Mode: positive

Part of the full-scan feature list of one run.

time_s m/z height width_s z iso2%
914 580.562 7.2e1 7 - -
914 526.519 5.5e1 6 1 -
914 582.581 5.5e1 4 - -
914 508.253 3.3e1 7 - -
914 544.477 3.2e1 5 - -
914 591.249 3.0e1 5 - -
914 581.576 2.7e1 6 - -
915 534.482 6.9e1 12 - -
915 115.960 4.4e1 3 - -
915 676.656 4.2e1 13 - -
915 284.904 2.0e1 6 - -
915 470.468 1.8e1 6 - -
915 528.546 1.7e1 4 - -
915 156.983 1.4e1 7 - -
915 505.448 1.4e1 5 - -
915 508.476 6.2e1 10 - -
915 576.525 6.0e1 5 - -
915 604.566 5.2e1 7 - -
915 674.633 3.4e1 5 - -
915 466.418 2.9e1 7 - -
915 101.008 2.9e1 7 - -
915 589.545 2.8e1 5 - -
915 453.781 2.6e1 4 - -
915 472.324 1.4e1 5 - -
916 112.513 7.7e1 47 - -
916 144.980 5.3e1 11 - -
916 100.009 5.3e1 40 - -
916 506.458 5.1e1 22 - -
916 471.312 4.6e1 4 - -
916 223.986 3.9e1 5 - -
916 529.243 3.8e1 6 - -
916 523.487 3.6e1 7 - -
916 138.975 3.5e1 11 - -
916 649.637 2.5e1 3 - -
916 186.976 5.4e1 11 - -
916 556.569 3.3e1 3 - -
916 146.974 3.3e1 6 - -
916 650.649 3.2e1 9 - -
916 686.634 2.8e1 9 - -
916 545.465 2.0e1 5 - -
917 588.527 5.6e1 9 - -
917 494.459 5.5e1 11 - -
917 568.567 5.5e1 4 - -
917 574.516 5.5e1 10 - -
917 572.503 3.8e1 13 1 -
917 551.525 3.8e1 6 - -
917 652.640 3.3e1 4 - -
917 100.956 2.1e1 8 - -
917 450.374 1.6e1 11 - -
917 442.428 1.4e1 4 - -
917 524.507 7.0e1 8 - -
917 512.507 5.4e1 27 - -
917 567.552 3.4e1 5 - -
917 530.460 2.9e1 6 - -
917 691.674 2.2e1 5 - -
918 547.490 3.0e1 9 - -
918 609.581 2.9e1 8 - -
918 646.607 5.7e1 6 - -
918 142.987 4.2e1 18 - -
918 607.585 3.8e1 5 - -
918 656.593 2.6e1 5 - -
918 645.599 2.4e1 7 - -
918 647.624 2.0e1 4 - -
918 659.627 1.9e1 5 - -
919 578.540 8.1e1 9 - -
919 594.578 7.7e1 20 1 -
919 561.123 5.0e1 2 - -
919 660.629 3.3e1 3 - -
919 270.272 2.1e1 3 - -
919 550.517 8.1e1 9 - -
919 144.977 6.5e1 8 - -
919 496.472 6.5e1 4 1 -
919 546.482 5.4e1 8 - -
919 537.514 4.1e1 6 - -
919 579.560 4.0e1 5 - -
919 658.612 3.4e1 7 - -
919 165.984 3.2e1 7 - -
919 470.458 3.2e1 6 - -
919 371.089 2.2e1 3 - -
919 643.576 1.7e1 10 - -
919 533.458 1.4e1 3 - -
920 560.123 7.7e1 5 - -
920 566.551 7.2e1 8 - -
920 534.491 6.8e1 4 - -
920 427.290 5.2e1 5 1 -
920 532.473 4.8e1 9 - -
920 583.592 2.4e1 8 - -
920 113.012 8.2e1 42 - -
920 604.565 5.5e1 3 - -
920 145.951 5.0e1 6 - -
920 480.446 3.8e1 15 - -
920 600.530 3.8e1 9 - -
920 614.539 3.6e1 5 - -
921 182.960 6.8e1 3 - -
921 588.533 5.9e1 4 - -
921 521.472 3.0e1 4 - -
921 652.634 3.0e1 4 - -
921 666.672 2.4e1 4 - -
921 568.563 6.6e1 4 - -
921 549.507 4.4e1 4 - -
921 313.258 3.0e1 4 - -
921 492.446 2.6e1 4 - -
921 665.647 2.3e1 4 - -
921 631.584 2.2e1 5 - -
921 485.468 1.5e1 5 - -
922 144.980 6.5e1 7 - -
922 634.609 6.1e1 28 - -
922 636.626 5.9e1 3 - -
922 511.498 3.1e1 5 - -
922 500.497 3.0e1 4 - -
922 544.467 2.8e1 2 - -
922 510.487 8.0e1 15 - -
922 560.503 6.1e1 9 - -
922 662.640 4.9e1 6 - -
922 243.880 4.8e1 12 - -
922 661.617 3.1e1 3 - -
923 676.665 3.7e1 6 - -
923 573.502 2.2e1 3 - -
923 519.459 1.8e1 7 - -
923 687.652 1.6e1 7 - -
923 526.521 6.3e1 6 - -
923 596.597 6.2e1 13 - -
923 644.590 4.3e1 23 - -
923 558.488 4.3e1 14 - -
923 638.637 4.3e1 8 - -
923 523.493 3.6e1 7 - -
923 690.666 3.5e1 13 - -
923 660.610 3.1e1 5 - -
923 509.475 2.9e1 2 - -
923 504.440 2.5e1 4 - -
923 716.668 2.0e1 4 - -
923 101.962 1.9e1 5 - -
923 694.714 1.9e1 4 - -
923 494.795 1.6e1 4 - -
924 550.520 8.0e1 3 - -
924 142.990 3.2e1 12 - -
924 101.005 2.6e1 16 - -
924 659.611 2.6e1 9 - -
924 556.463 2.5e1 3 - -
924 325.263 2.5e1 5 - -
924 587.522 2.5e1 9 - -
924 103.953 2.3e1 7 - -
924 136.015 1.4e1 4 - -
924 623.608 4.1e1 5 - -
924 581.557 3.5e1 5 - -
924 601.518 2.9e1 3 - -
925 574.523 6.5e1 5 - -
925 616.559 5.4e1 12 - -
925 602.552 5.1e1 9 - -
925 664.650 4.6e1 8 - -
925 532.467 4.3e1 5 - -
925 572.510 3.8e1 6 - -
925 688.658 3.1e1 12 - -
925 317.278 2.3e1 5 - -
925 143.062 2.2e1 4 - -
925 483.462 2.0e1 6 - -
925 517.425 1.5e1 5 - -
925 559.367 1.4e1 3 - -
925 186.974 4.7e1 10 - -
926 334.300 6.9e1 7 - -
926 182.957 6.9e1 8 - -
926 624.616 5.5e1 4 - -
926 662.629 4.7e1 8 - -
926 484.474 4.0e1 10 - -
926 595.591 3.8e1 6 - -
926 523.484 3.2e1 4 - -
926 369.289 2.6e1 4 - -
926 453.775 2.3e1 12 - -
926 245.879 2.1e1 4 - -
926 658.609 4.3e1 6 - -
926 600.538 4.2e1 3 - -
926 593.559 4.0e1 6 - -
926 383.270 3.9e1 7 - -
926 666.655 3.7e1 5 - -
926 686.643 3.4e1 5 - -
926 675.631 2.5e1 5 - -
926 456.437 2.1e1 4 - -
927 673.637 2.4e1 4 - -
927 534.489 6.8e1 9 - -
927 610.603 6.3e1 5 - -
927 591.552 5.4e1 11 - -
927 546.491 5.2e1 7 - -
927 539.521 4.4e1 16 - -
927 652.655 3.4e1 4 - -
927 555.553 3.1e1 4 - -
927 499.483 2.0e1 5 - -
927 449.359 1.4e1 5 - -
928 526.513 6.8e1 5 - -
928 574.517 6.4e1 4 - -
928 603.549 4.2e1 5 - -
928 684.625 2.7e1 7 - -
928 703.670 1.9e1 11 - -
928 157.080 6.5e1 30 - -
928 525.505 5.1e1 30 - -
928 577.534 4.7e1 8 - -
928 644.605 4.7e1 3 - -
928 480.440 3.9e1 12 - -
928 656.595 3.5e1 7 - -
928 535.486 3.1e1 5 - -
928 146.980 2.8e1 5 - -
928 687.648 2.4e1 5 - -
928 519.460 1.8e1 8 - -
928 679.681 1.8e1 5 - -
928 529.544 1.4e1 6 - -
929 621.592 3.7e1 5 - -
929 583.576 3.5e1 6 - -
929 625.639 2.8e1 3 - -
929 611.613 2.7e1 4 - -
929 226.948 2.7e1 12 - -
929 698.656 2.4e1 5 - -
930 588.537 6.7e1 6 - -
930 568.557 6.6e1 11 1 -
930 145.952 5.0e1 9 - -
930 572.495 3.8e1 6 - -
930 544.459 3.5e1 3 - -
930 631.589 2.9e1 4 - -
930 740.689 1.6e1 4 - -
930 529.247 1.5e1 4 - -
930 580.571 8.1e1 5 1 -
930 650.639 6.8e1 5 - -
930 636.621 6.5e1 6 - -
930 646.617 5.2e1 5 - -
930 623.603 4.3e1 4 - -
930 504.434 2.6e1 5 - -
930 513.504 2.3e1 5 - -
930 732.704 1.6e1 3 - -
931 540.532 7.8e1 23 - -
931 528.537 3.1e1 11 - -
931 507.460 2.1e1 8 - -
931 508.476 7.4e1 26 - -
931 140.991 6.9e1 26 - -
931 660.627 5.6e1 8 - -
931 496.476 5.1e1 5 - -
931 591.543 4.1e1 4 - -
931 523.494 3.7e1 4 - -
931 702.671 3.0e1 7 - -
931 659.615 2.9e1 6 - -
931 663.635 2.4e1 4 - -
931 748.706 1.7e1 7 - -
931 369.280 1.7e1 4 - -
932 520.471 6.4e1 41 - -
932 644.590 5.2e1 6 - -
932 546.484 4.9e1 4 - -
932 482.463 4.7e1 9 - -
932 605.560 3.5e1 9 - -
932 481.437 1.8e1 4 - -
932 117.955 1.4e1 5 - -
932 482.457 4.7e1 19 - -
932 518.458 4.3e1 32 - -
932 484.479 3.7e1 3 - -
932 649.637 3.3e1 5 - -
932 492.435 3.0e1 13 - -
932 647.608 2.8e1 5 - -
933 618.579 7.1e1 15 - -
933 686.640 3.7e1 6 - -
933 631.575 3.0e1 4 - -
933 654.583 2.9e1 9 - -
933 625.637 2.5e1 4 - -
933 689.670 2.4e1 6 - -
933 642.572 4.2e1 13 - -
933 569.574 2.9e1 3 - -
933 497.479 2.7e1 7 - -
933 718.703 2.5e1 6 - -
933 619.430 1.7e1 5 - -
934 144.978 6.1e1 11 - -
934 553.539 5.4e1 8 - -
934 498.489 5.0e1 5 - -
934 603.556 3.8e1 4 - -
934 511.485 3.1e1 4 - -
934 514.505 2.8e1 5 - -
934 626.542 2.8e1 4 - -
934 696.631 2.2e1 5 - -
934 614.542 4.2e1 7 - -
934 541.533 3.7e1 11 - -
934 101.503 2.6e1 9 - -
934 471.332 2.3e1 4 - -
934 691.669 2.1e1 5 - -
934 100.959 1.8e1 13 - -
934 449.350 1.4e1 3 - -
935 594.574 8.1e1 4 - -
935 618.586 7.9e1 4 - -
935 574.521 7.0e1 6 - -
935 512.499 5.8e1 15 - -
935 664.661 4.7e1 6 - -
935 692.685 3.5e1 4 - -
935 535.488 3.1e1 3 - -
935 512.507 6.0e1 5 - -
935 572.504 5.5e1 11 - -
935 581.553 4.6e1 4 - -
935 544.473 3.1e1 8 - -
935 698.643 2.6e1 5 - -
935 430.886 1.6e1 5 - -
936 632.593 7.8e1 22 - -
936 577.535 5.1e1 5 - -
936 182.961 4.8e1 3 - -
936 555.551 4.3e1 4 - -
936 647.599 3.7e1 2 - -
936 466.408 2.6e1 4 - -
936 570.457 1.8e1 4 - -
936 562.525 8.2e1 3 1 -
936 630.581 5.6e1 13 - -
936 593.562 4.7e1 4 - -
936 609.590 4.7e1 6 - -
936 579.561 4.7e1 6 - -
936 614.554 4.7e1 7 - -
936 539.525 4.3e1 9 - -
936 687.649 2.2e1 3 - -
936 717.703 1.9e1 4 - -
937 484.465 4.3e1 11 - -
937 243.883 3.4e1 9 - -
937 615.546 3.1e1 5 - -
937 468.447 2.7e1 4 - -
937 601.529 2.4e1 7 - -
937 478.421 1.7e1 6 - -
937 533.493 1.6e1 7 - -
937 596.595 7.5e1 13 - -
937 616.564 5.4e1 10 - -
937 145.950 4.6e1 6 - -
937 706.707 3.2e1 7 - -
937 101.505 2.3e1 11 - -
937 521.477 2.3e1 10 - -
937 486.482 2.2e1 4 - -
937 136.020 1.9e1 5 - -
937 575.391 1.9e1 6 - -
937 464.408 1.7e1 5 - -
938 560.501 6.9e1 13 - -
938 700.644 3.4e1 3 - -
938 450.390 2.0e1 10 - -
938 114.014 1.9e1 9 - -
938 636.620 7.2e1 5 - -
938 582.573 6.8e1 8 - -
938 551.519 5.7e1 9 - -
938 572.513 4.4e1 5 - -
938 511.493 3.8e1 19 - -
938 143.067 3.0e1 11 - -
938 694.685 2.2e1 4 - -
939 496.470 5.9e1 13 - -
939 586.509 4.0e1 4 - -
939 587.524 3.2e1 6 - -
939 527.524 2.7e1 8 - -
939 684.636 2.7e1 4 - -
939 145.954 3.9e1 5 - -
939 665.648 2.5e1 4 - -
939 717.671 1.6e1 5 - -
939 571.596 1.6e1 4 - -
939 529.529 1.4e1 5 - -
940 646.611 7.6e1 11 - -
940 662.642 6.0e1 12 - -
940 563.517 5.2e1 20 - -
940 482.461 4.2e1 4 - -
940 701.647 2.7e1 12 - -
940 499.496 2.6e1 15 - -
940 573.495 2.6e1 5 - -
940 495.463 1.9e1 3 - -
940 565.540 5.8e1 14 - -
940 546.484 5.8e1 18 - -
940 649.625 4.2e1 24 - -
940 651.654 4.1e1 8 - -
940 635.612 3.7e1 3 - -
940 575.532 3.5e1 5 - -
940 671.600 2.6e1 5 - -
940 466.416 2.0e1 13 - -
941 690.672 4.3e1 12 - -
941 138.974 2.0e1 2 - -
941 516.443 1.8e1 5 - -
941 526.512 7.1e1 7 - -
941 532.470 4.0e1 4 - -
942 555.550 5.1e1 5 - -
942 652.646 4.4e1 4 - -
942 670.607 4.2e1 2 - -
942 422.300 3.2e1 7 - -
942 663.649 2.5e1 6 - -
942 507.249 1.7e1 3 - -
942 582.583 7.2e1 5 - -
942 577.529 6.0e1 11 - -
942 630.580 5.8e1 5 - -
942 678.661 4.5e1 3 - -
942 145.950 3.5e1 8 - -
942 158.963 2.6e1 7 - -
942 748.730 1.7e1 3 - -
942 485.478 1.5e1 6 - -
943 591.551 4.9e1 7 - -
943 561.507 3.9e1 13 - -
943 182.962 3.9e1 5 - -
943 712.660 2.3e1 6 - -
943 744.700 2.0e1 4 - -
943 534.486 7.3e1 21 - -
943 644.597 5.4e1 5 - -
943 607.585 5.4e1 17 - -
943 141.974 5.0e1 4 - -
943 677.653 4.3e1 11 - -
943 497.483 2.3e1 4 - -
943 679.678 2.3e1 3 - -
943 507.461 1.9e1 3 - -
943 499.484 1.9e1 5 - -
944 634.606 8.2e1 15 - -
944 621.594 4.8e1 12 - -
944 612.622 2.7e1 7 - -
944 642.588 4.4e1 9 - -
944 103.955 2.2e1 9 - -
